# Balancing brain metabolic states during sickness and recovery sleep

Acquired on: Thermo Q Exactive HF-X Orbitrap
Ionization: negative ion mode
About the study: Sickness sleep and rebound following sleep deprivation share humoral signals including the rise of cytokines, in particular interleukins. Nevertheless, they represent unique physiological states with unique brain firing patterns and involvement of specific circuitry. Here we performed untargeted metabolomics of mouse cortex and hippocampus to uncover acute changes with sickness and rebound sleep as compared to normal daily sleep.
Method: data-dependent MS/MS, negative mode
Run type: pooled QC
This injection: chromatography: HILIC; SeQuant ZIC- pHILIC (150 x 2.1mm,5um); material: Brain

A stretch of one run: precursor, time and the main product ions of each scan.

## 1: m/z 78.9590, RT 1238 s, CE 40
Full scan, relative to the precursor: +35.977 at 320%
78.9188;8.5 | 78.9590;100.0

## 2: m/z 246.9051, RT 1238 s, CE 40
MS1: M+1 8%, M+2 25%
56.9957;3.0 | 79.9375;2.8 | 83.9225;3.4 | 175.0760;3.1 | 207.1379;3.0 |
231.9080;3.9 | 246.9052;100.0

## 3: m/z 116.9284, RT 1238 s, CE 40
100.9258;100.0

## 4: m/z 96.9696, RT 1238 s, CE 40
78.9590;100.0 | 78.9667;22.3 | 96.9693;21.3

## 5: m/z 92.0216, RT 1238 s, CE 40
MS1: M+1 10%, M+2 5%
59.9670;8.1 | 60.9667;6.8 | 65.0142;5.4 | 74.9907;24.2 | 75.9902;100.0 |
75.9943;16.6 | 92.0212;11.4

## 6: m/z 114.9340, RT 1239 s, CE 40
71.0501;12.2 | 76.0674;1.5 | 97.9312;21.0 | 114.9340;100.0

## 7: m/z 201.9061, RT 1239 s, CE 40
99.9258;4.5 | 116.9284;100.0

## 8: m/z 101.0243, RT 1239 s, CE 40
100.9255;1.2 | 101.0243;1.9 | 101.0607;100.0

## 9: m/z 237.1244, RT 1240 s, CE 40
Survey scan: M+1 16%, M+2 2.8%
61.9882;45.0 | 91.8634;26.0 | 115.9205;36.2 | 116.9284;100.0 | 142.9251;29.7 |
159.8934;34.4 | 160.8948;31.9 | 194.9060;91.7 | 219.8595;28.4

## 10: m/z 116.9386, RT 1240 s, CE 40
99.9258;100.0

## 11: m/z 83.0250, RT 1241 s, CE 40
55.0186;5.2 | 83.0250;100.0

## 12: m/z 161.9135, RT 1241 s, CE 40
61.9881;2.1 | 115.9205;100.0 | 161.9136;16.6

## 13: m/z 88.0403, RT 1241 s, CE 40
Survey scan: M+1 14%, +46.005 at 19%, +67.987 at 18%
85.9642;13.5 | 88.0403;100.0

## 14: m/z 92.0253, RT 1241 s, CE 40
59.9673;6.8 | 60.9668;8.0 | 65.0145;6.1 | 74.9907;29.2 | 75.9623;2.8 |
75.9902;100.0 | 75.9943;17.7 | 92.0216;14.8 | 92.0265;6.8

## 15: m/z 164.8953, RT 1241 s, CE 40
74.9908;8.7 | 91.0223;2.8 | 93.0012;4.8 | 93.0345;2.5 | 121.0295;36.3 |
147.8926;3.9 | 149.0094;100.0 | 150.0323;2.2 | 164.8955;72.4

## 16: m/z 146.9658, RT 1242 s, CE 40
61.9882;100.0 | 75.6130;2.3 | 93.3272;2.1

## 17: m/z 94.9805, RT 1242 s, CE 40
77.9695;100.0 | 78.9589;14.5 | 78.9666;3.8

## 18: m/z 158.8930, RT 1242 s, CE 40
59.0134;4.1 | 73.0294;1.8 | 78.9589;3.5 | 97.0656;5.0 | 98.0295;2.1 |
113.9259;2.2 | 115.0761;6.9 | 120.9000;1.8 | 129.0556;2.1 | 141.0553;1.9 |
141.8903;5.5 | 158.8930;100.0

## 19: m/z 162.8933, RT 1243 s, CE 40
61.9882;11.9 | 78.9590;1.6 | 89.0425;3.0 | 115.9204;1.3 | 116.9208;40.1 |
119.0504;1.0 | 121.0518;2.1 | 122.0713;0.8 | 135.0452;1.9 | 136.0520;1.0 |
145.8905;5.9 | 147.0300;1.4 | 162.8934;100.0

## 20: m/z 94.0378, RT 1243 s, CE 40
66.0348;8.9 | 66.0428;1.7 | 75.9899;3.5 | 76.9700;68.2 | 94.0378;100.0

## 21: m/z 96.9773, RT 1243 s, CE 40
78.9590;100.0 | 78.9666;20.0 | 96.9770;8.3

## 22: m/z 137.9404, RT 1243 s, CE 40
91.0185;2.1 | 92.0265;2.4 | 108.0216;100.0 | 111.9375;15.6 | 137.9403;7.5

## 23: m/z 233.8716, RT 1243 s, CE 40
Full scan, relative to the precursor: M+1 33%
78.9588;100.0 | 131.8535;13.1 | 192.1329;15.2

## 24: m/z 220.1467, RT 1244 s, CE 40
55.0362;1.3 | 55.0387;0.9 | 55.0444;0.9 | 55.0470;1.0 | 103.8949;0.8 |
116.9283;1.9 | 148.0529;5.5 | 186.0231;0.9 | 202.8485;0.8 | 205.1233;28.2 |
220.1467;100.0

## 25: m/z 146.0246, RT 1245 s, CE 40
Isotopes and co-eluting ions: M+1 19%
61.9881;43.9 | 84.5354;2.8 | 85.5950;2.8 | 88.3029;2.9 | 102.2513;2.4 |
139.6934;2.9 | 146.0246;100.0

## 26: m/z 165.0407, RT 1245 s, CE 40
74.9908;6.7 | 79.9573;23.2 | 91.0218;5.0 | 93.0008;2.4 | 121.0295;30.3 |
147.8930;3.5 | 149.0094;100.0 | 150.0319;2.7 | 165.0414;18.9

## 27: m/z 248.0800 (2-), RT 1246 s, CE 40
66.5734;4.3 | 79.9574;5.0 | 128.5111;4.3 | 133.6186;4.3 | 160.2743;5.1 |
176.9939;6.2 | 184.0017;98.4 | 184.5041;17.3 | 191.0097;7.8 | 248.0800;100.0 |
270.7485;4.0 | 303.1797;4.9

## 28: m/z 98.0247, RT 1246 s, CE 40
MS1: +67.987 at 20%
50.5419;2.5 | 54.7743;2.3 | 60.4531;2.3 | 65.5921;2.5 | 67.7772;2.3 |
98.0247;100.0

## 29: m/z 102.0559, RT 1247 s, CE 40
61.9883;93.9 | 66.0836;16.1 | 73.0294;56.0 | 102.0559;100.0

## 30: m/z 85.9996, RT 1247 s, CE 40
51.5269;6.6 | 85.9996;100.0

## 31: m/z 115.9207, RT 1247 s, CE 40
99.9258;100.0 | 115.9206;20.9

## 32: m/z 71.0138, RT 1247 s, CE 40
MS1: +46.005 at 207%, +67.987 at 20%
60.3625;7.0 | 71.0138;100.0

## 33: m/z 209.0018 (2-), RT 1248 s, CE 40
52.4106;33.5 | 53.6114;35.0 | 54.0251;35.2 | 72.4898;31.4 | 79.9572;100.0 |
98.9499;35.5 | 190.8494;66.4 | 235.9556;64.6 | 345.0091;42.7 | 351.3185;47.0 |
370.0031;36.2

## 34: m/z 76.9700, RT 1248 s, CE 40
50.0282;0.7 | 59.9671;2.5 | 59.9851;5.3 | 61.9641;0.9 | 76.9700;100.0

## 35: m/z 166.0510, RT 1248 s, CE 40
68.9957;9.0 | 79.9573;48.9 | 80.9652;3.5 | 136.0527;2.2 | 150.0094;2.6 |
166.0541;100.0

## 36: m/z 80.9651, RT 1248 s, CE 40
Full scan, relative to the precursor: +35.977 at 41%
62.9639;7.1 | 78.9590;92.0 | 80.9653;100.0

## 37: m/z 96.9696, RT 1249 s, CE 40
78.9590;100.0 | 78.9667;24.1 | 96.9693;18.7

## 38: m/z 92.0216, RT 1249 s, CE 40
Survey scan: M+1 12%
59.9671;6.1 | 60.9666;8.2 | 65.0144;5.7 | 74.9908;25.9 | 75.9902;100.0 |
75.9941;12.6 | 92.0206;17.8

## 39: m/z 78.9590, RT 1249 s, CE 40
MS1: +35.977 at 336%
77.8844;0.7 | 78.9189;8.4 | 78.9590;100.0 | 79.0299;1.0

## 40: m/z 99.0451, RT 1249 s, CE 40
57.0343;100.0 | 99.0450;87.3

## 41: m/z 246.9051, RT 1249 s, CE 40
57.6573;3.1 | 63.8503;2.7 | 95.7854;3.1 | 100.3244;3.7 | 238.1440;3.0 |
246.9052;100.0

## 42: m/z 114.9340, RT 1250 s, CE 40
71.0502;12.1 | 96.8775;1.9 | 97.0291;1.7 | 97.9313;20.1 | 114.9341;100.0

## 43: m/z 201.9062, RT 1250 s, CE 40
99.9258;4.7 | 116.9285;100.0 | 155.8869;2.4

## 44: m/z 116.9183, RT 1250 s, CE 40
73.0295;2.4 | 99.9258;100.0

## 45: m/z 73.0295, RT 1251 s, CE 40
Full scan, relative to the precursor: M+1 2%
71.0134;0.8 | 73.0294;100.0

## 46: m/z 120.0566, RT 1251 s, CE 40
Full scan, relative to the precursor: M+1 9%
93.0344;100.0 | 102.9229;8.2 | 120.0565;47.6

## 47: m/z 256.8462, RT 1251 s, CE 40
90.8726;2.2 | 110.8526;2.4 | 115.9216;2.2 | 116.9285;100.0 | 156.8943;5.5 |
170.0761;2.2 | 239.8178;3.9

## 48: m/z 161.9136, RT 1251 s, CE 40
61.9882;2.2 | 115.9206;100.0 | 161.9136;16.0

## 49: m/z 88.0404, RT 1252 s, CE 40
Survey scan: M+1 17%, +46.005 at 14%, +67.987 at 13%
60.9580;12.3 | 88.0404;100.0

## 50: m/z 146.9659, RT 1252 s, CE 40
61.9882;100.0 | 105.0458;3.7 | 120.0559;2.5

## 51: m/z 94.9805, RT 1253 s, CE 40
77.9696;100.0 | 78.9590;7.8

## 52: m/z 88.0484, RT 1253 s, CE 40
88.0039;24.1 | 88.0403;88.1 | 88.0483;100.0

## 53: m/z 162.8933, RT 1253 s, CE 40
61.9882;8.5 | 73.0110;1.0 | 78.9590;0.7 | 89.0427;2.5 | 109.8658;0.6 |
115.9208;0.9 | 116.9208;27.6 | 117.9188;1.2 | 119.0503;1.1 | 121.0520;1.7 |
135.0450;1.5 | 135.9445;0.9 | 140.0459;0.6 | 145.8908;6.3 | 147.0303;0.7 |
162.8935;100.0

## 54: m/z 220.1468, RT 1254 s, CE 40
55.0363;1.4 | 55.0387;1.1 | 55.0442;1.0 | 55.0468;1.1 | 105.0364;1.0 |
116.9282;2.1 | 148.0529;6.2 | 202.8489;1.0 | 205.1018;1.4 | 205.1235;30.7 |
220.1466;100.0

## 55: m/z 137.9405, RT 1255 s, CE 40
91.0186;3.0 | 92.0266;3.0 | 108.0216;100.0 | 111.9374;15.4 | 137.9409;7.2

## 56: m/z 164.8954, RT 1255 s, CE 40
74.9907;8.1 | 91.0219;4.5 | 93.0014;3.7 | 93.0346;3.4 | 121.0294;36.8 |
137.0245;2.3 | 147.8931;6.4 | 149.0094;100.0 | 150.0318;2.9 | 164.8956;77.9

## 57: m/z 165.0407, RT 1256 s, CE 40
74.9907;9.1 | 79.9573;24.1 | 91.0219;3.2 | 93.0014;2.3 | 121.0294;33.1 |
147.8927;6.0 | 149.0094;100.0 | 165.0408;20.9

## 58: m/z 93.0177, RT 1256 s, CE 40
65.0395;23.7 | 73.0115;45.6 | 74.9907;100.0 | 76.9876;75.6

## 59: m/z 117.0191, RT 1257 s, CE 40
99.9257;100.0

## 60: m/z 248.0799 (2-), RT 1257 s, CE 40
57.6677;3.9 | 61.9881;5.1 | 79.2088;3.9 | 79.9573;4.4 | 176.9941;7.5 |
177.4550;3.9 | 184.0017;88.0 | 184.5042;12.1 | 191.0087;7.8 | 230.8828;9.0 |
248.0799;100.0 | 272.4008;4.5 | 363.1616;4.3

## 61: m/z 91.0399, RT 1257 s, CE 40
59.9671;5.9 | 74.9907;100.0

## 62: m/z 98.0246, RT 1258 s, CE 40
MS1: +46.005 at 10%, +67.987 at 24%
50.3128;2.3 | 74.1165;2.4 | 98.0247;100.0

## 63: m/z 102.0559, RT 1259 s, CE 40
61.9880;77.1 | 64.9203;19.2 | 73.0293;75.2 | 102.0558;100.0

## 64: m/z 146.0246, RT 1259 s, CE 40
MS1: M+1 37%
56.9609;2.6 | 61.9882;31.2 | 102.0564;5.4 | 146.0247;100.0

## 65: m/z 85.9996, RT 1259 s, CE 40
85.9996;100.0 | 86.0245;27.1 | 86.0326;8.9 | 86.0609;9.3

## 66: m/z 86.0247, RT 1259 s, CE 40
78.3708;43.4 | 86.0246;100.0

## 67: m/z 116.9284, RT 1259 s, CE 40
62.2831;2.3 | 100.9258;100.0

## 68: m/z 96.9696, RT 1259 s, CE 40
78.9590;100.0 | 78.9669;24.4 | 96.9696;17.7

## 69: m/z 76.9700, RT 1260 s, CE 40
59.9670;2.2 | 59.9852;7.1 | 61.9641;0.9 | 76.9700;100.0

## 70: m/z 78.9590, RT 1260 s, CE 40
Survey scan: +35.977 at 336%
64.0065;0.8 | 78.9590;100.0

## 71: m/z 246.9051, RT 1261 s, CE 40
50.0268;3.1 | 70.0342;3.4 | 199.1780;2.9 | 233.0999;3.2 | 246.9054;100.0

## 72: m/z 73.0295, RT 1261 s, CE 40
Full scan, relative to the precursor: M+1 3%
71.0137;0.6 | 73.0295;100.0

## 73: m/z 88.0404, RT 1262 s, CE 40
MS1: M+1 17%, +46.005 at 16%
55.3704;18.6 | 55.5489;15.8 | 60.0956;18.1 | 66.3420;17.0 | 71.2767;14.9 |
88.0406;100.0

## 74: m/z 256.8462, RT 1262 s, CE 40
71.8917;2.2 | 78.9588;2.5 | 99.9255;5.4 | 116.9285;100.0 | 156.8949;7.3
